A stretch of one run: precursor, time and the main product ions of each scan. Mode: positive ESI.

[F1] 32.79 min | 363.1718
(251.0490, 100) / (215.0186, 18) / (175.0087, 11) / (363.1765, 10) / (153.0733, 10) / (77.0372, 9) / (152.0648, 9) / (175.0288, 5) / (217.0639, 4) / (152.0569, 3) / (144.9966, 3)

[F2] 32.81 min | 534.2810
(534.2820, 100) / (434.1539, 20) / (401.0846, 10) / (317.1281, 2) / (145.0484, 1)

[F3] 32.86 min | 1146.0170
(1146.0217, 100) / (327.1377, 21) / (431.1806, 17) / (173.0759, 10) / (862.3931, 8) / (155.0731, 7) / (69.0356, 3) / (621.2675, 3) / (155.0848, 2)

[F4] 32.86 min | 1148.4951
(1148.4827, 100) / (155.0653, 10) / (539.1767, 9) / (729.2941, 8) / (241.1088, 2) / (173.0796, 1)

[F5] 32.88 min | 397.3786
(352.3136, 100) / (335.2900, 76) / (352.3304, 33) / (109.1006, 31) / (279.2241, 26) / (67.0586, 26) / (123.1208, 22) / (335.3012, 21) / (335.3152, 21) / (161.1303, 15) / (334.3042, 14) / (81.0705, 14) / (95.0842, 8) / (189.1569, 5)

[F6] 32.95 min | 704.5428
(704.5482, 100) / (177.1044, 11) / (505.3127, 10) / (221.1340, 3)

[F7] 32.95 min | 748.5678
(748.5607, 100) / (133.0861, 8) / (549.3270, 2) / (548.3484, 2)

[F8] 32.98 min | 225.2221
(209.0242, 100) / (192.9976, 79) / (164.9679, 18) / (207.0224, 14) / (191.0146, 13) / (77.0452, 11) / (125.0707, 11) / (181.0722, 8) / (53.0428, 7) / (148.1083, 4) / (77.0360, 3)

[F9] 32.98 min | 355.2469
(355.2467, 100) / (254.8680, 34) / (73.0451, 28) / (267.0134, 13) / (267.0023, 9) / (200.8565, 8) / (165.0697, 3) / (91.0549, 3)

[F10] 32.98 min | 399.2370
(399.2395, 100) / (149.0251, 58) / (150.0262, 46) / (267.0930, 35) / (175.0152, 24) / (253.0624, 14) / (225.0684, 12) / (266.0918, 9) / (241.1080, 9) / (240.0996, 9) / (225.0948, 9) / (101.0637, 8) / (121.0334, 6) / (252.0572, 3) / (57.0705, 1)

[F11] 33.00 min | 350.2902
(201.0577, 100) / (171.1197, 58) / (71.0885, 44) / (57.0714, 27) / (143.0852, 19) / (59.0517, 19) / (87.0668, 18) / (72.0795, 14) / (115.0897, 12) / (279.1164, 9) / (87.0585, 5) / (83.0552, 5)

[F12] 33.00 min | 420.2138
(420.2081, 100) / (149.0228, 29) / (185.0747, 17) / (129.0124, 9) / (274.0317, 9) / (150.0262, 9) / (71.0875, 8) / (139.0116, 7) / (379.1551, 5) / (57.0733, 5) / (217.9616, 3) / (85.1017, 3) / (129.0237, 2)

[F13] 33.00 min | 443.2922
(149.0220, 100) / (398.2317, 70) / (233.1224, 31) / (323.2213, 29) / (443.2919, 28) / (425.3927, 17) / (296.1248, 12) / (256.2693, 6) / (240.1030, 4)

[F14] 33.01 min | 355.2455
(355.2412, 100) / (165.0680, 36) / (266.9929, 31) / (185.0267, 8) / (79.0583, 3)

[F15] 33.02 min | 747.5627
(747.5696, 100) / (548.3156, 15) / (547.3362, 15) / (133.0870, 4)

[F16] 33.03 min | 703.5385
(703.5361, 100) / (504.2973, 31) / (504.3162, 15) / (686.5104, 14) / (503.2760, 12) / (177.0982, 10) / (503.3105, 9) / (133.0910, 7) / (134.0892, 4) / (89.0603, 4) / (460.2780, 2) / (133.0808, 1) / (178.1194, 1)

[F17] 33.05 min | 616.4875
(616.4850, 100) / (417.2689, 50) / (416.2562, 23) / (89.0625, 18) / (415.2361, 6) / (80.9466, 3)

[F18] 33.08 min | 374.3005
(374.2972, 100) / (270.0020, 89) / (269.9880, 52) / (253.9566, 31) / (283.0511, 16) / (269.0052, 16) / (358.0583, 12) / (73.0488, 11) / (74.0452, 6) / (284.0659, 5)

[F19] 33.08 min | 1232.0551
(1232.0636, 100) / (155.0703, 11)

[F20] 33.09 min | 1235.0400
(1235.0276, 100) / (1235.0552, 63) / (539.2248, 17) / (815.3288, 17) / (281.0969, 10)

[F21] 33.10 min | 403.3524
(185.0790, 100) / (129.0175, 89) / (157.0161, 46) / (295.0945, 39) / (139.0008, 38) / (367.0669, 37) / (385.0664, 35) / (111.0053, 28) / (217.0306, 28) / (294.0426, 26) / (259.1472, 25) / (243.0901, 24) / (240.0806, 24) / (385.0848, 23) / (92.0513, 22) / (190.0632, 21) / (313.1085, 21) / (266.0874, 19) / (259.1601, 18) / (313.0873, 14) / (139.0055, 11) / (95.0883, 7) / (276.0316, 6) / (68.9980, 3)

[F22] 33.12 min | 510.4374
(510.4334, 100) / (283.1822, 81) / (283.1950, 20) / (133.0906, 8) / (89.0642, 8) / (56.0549, 5)

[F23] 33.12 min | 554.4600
(554.4657, 100) / (255.2318, 24) / (327.2090, 9) / (89.0602, 6) / (82.9440, 6) / (133.0851, 5) / (207.0327, 2)

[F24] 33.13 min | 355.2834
(355.2813, 100) / (165.0672, 32) / (266.9941, 29) / (152.0586, 20) / (229.0426, 16) / (73.0502, 15) / (91.0567, 10) / (200.8556, 5) / (166.0795, 5) / (67.0564, 3)

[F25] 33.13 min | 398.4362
(398.4374, 100) / (149.0230, 30) / (230.2503, 6) / (240.1025, 4) / (57.0775, 2)

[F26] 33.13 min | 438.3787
(239.1537, 100) / (133.0839, 51) / (89.0615, 41) / (195.1168, 27) / (177.1095, 19) / (151.0919, 15) / (80.9459, 5) / (177.1206, 4)

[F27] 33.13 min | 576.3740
(413.2875, 100) / (101.0609, 9)

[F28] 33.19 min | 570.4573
(371.2288, 100) / (570.4497, 81) / (133.0860, 25) / (89.0603, 20) / (553.4446, 15) / (177.1112, 14) / (283.1772, 10) / (221.1353, 4) / (327.2069, 4) / (553.3937, 3) / (239.1368, 2)

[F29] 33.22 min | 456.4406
(456.4410, 100) / (256.2636, 41) / (227.1989, 40) / (274.2706, 3) / (102.0940, 1) / (88.0776, 1) / (57.0734, 1) / (255.2325, 1) / (199.1703, 1)

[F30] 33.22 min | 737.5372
(737.5354, 100) / (719.5231, 21) / (180.0818, 3) / (222.0964, 3) / (719.5513, 2)

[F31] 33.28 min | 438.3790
(239.1482, 100) / (133.0844, 35) / (89.0612, 34) / (177.1082, 13) / (421.3518, 7) / (71.0861, 3)

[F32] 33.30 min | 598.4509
(255.2349, 100) / (327.2598, 8)

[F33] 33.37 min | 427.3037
(427.2990, 100) / (301.1377, 6) / (111.0456, 4) / (83.0475, 2) / (80.9504, 2) / (285.2233, 1) / (157.1052, 1)

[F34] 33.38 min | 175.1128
(92.9036, 100) / (133.9282, 35) / (157.0443, 13) / (98.9624, 13) / (57.9406, 11) / (95.0587, 8) / (85.0315, 5)

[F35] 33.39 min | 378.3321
(332.3009, 100) / (332.2857, 23) / (255.2247, 19) / (72.0862, 7)

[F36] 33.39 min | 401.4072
(310.3123, 100) / (356.1162, 21) / (275.2629, 15) / (275.2810, 15) / (55.0603, 10) / (293.3025, 9) / (142.1272, 9) / (81.0693, 7) / (298.0942, 6) / (83.0874, 5) / (97.1012, 4) / (338.3559, 3) / (240.2395, 3) / (69.0693, 2)

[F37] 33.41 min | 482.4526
(482.4490, 100) / (283.1766, 69) / (133.0852, 14) / (89.0609, 10) / (228.2219, 7) / (281.2441, 6) / (256.2715, 6) / (207.0321, 5) / (195.1262, 5) / (256.2560, 4) / (465.3737, 4) / (200.2035, 4) / (309.2752, 2)

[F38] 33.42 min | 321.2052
(149.0241, 100) / (203.0430, 38) / (275.1276, 38) / (165.0689, 34) / (275.1777, 25) / (303.0993, 17) / (171.0874, 15) / (169.0776, 15) / (94.0412, 15) / (151.0375, 14) / (219.1105, 11) / (207.0379, 11) / (81.0762, 10) / (80.9505, 10) / (181.0934, 10) / (72.0879, 10) / (69.0719, 9) / (140.0685, 9) / (67.0640, 6) / (111.0419, 4)

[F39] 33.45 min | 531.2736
(119.0845, 100) / (133.0648, 33) / (531.2808, 21) / (266.1749, 4)

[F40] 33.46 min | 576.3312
(119.0859, 100) / (531.2628, 81) / (263.1314, 46) / (576.3366, 45) / (133.0651, 35) / (397.1948, 24) / (531.2828, 12) / (531.2952, 12) / (427.2939, 11) / (307.1192, 9) / (263.1157, 7) / (397.1807, 7) / (91.0517, 7) / (147.0832, 6) / (559.3586, 4) / (111.0427, 4)

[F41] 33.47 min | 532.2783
(119.0868, 100) / (133.0599, 45) / (123.1128, 44)

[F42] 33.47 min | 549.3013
(532.2896, 100) / (120.0887, 71) / (306.1479, 38) / (134.0621, 25) / (119.0836, 24)

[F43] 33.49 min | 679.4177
(679.4360, 100) / (679.4092, 78) / (679.5515, 12) / (679.5000, 4)

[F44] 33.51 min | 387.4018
(369.3942, 100) / (342.0987, 30) / (339.3676, 21) / (387.4072, 20) / (267.0136, 11) / (329.1683, 11) / (325.3719, 10) / (60.0481, 10) / (351.3647, 8) / (369.3662, 6) / (324.1943, 5) / (95.0842, 4) / (175.1045, 4) / (339.3929, 3) / (324.3278, 3)

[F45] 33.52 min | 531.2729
(119.0840, 100) / (531.2688, 52) / (91.0541, 16) / (133.0638, 7)

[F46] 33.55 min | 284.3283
(284.3322, 100) / (174.8671, 28) / (149.0609, 26) / (105.0370, 24) / (243.8790, 16) / (74.9360, 9) / (58.0670, 8) / (55.0572, 8) / (82.9454, 5)

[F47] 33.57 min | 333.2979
(57.0729, 100) / (246.2152, 95) / (241.2688, 94) / (98.9842, 60) / (98.9934, 40) / (92.0612, 19)

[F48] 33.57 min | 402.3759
(311.3083, 100) / (311.3241, 67) / (283.2595, 18) / (95.0877, 5)

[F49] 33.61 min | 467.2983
(467.2965, 100) / (323.1811, 25) / (294.1915, 14) / (404.3209, 12) / (323.1954, 11)

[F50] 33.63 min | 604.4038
(441.3192, 100) / (359.1595, 38) / (413.2929, 35) / (213.1113, 21) / (185.0771, 20) / (455.3625, 14) / (285.2326, 14) / (413.2785, 13) / (157.0841, 12) / (455.3414, 7) / (299.2425, 6) / (129.0517, 4) / (177.1242, 2)

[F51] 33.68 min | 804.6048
(804.6055, 100) / (591.3451, 48) / (133.0845, 13) / (89.0630, 3)

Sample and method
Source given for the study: vinegar
Instrument: Agilent 5977B,  TripleTOF5600
This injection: material: commercial vinegar
Title: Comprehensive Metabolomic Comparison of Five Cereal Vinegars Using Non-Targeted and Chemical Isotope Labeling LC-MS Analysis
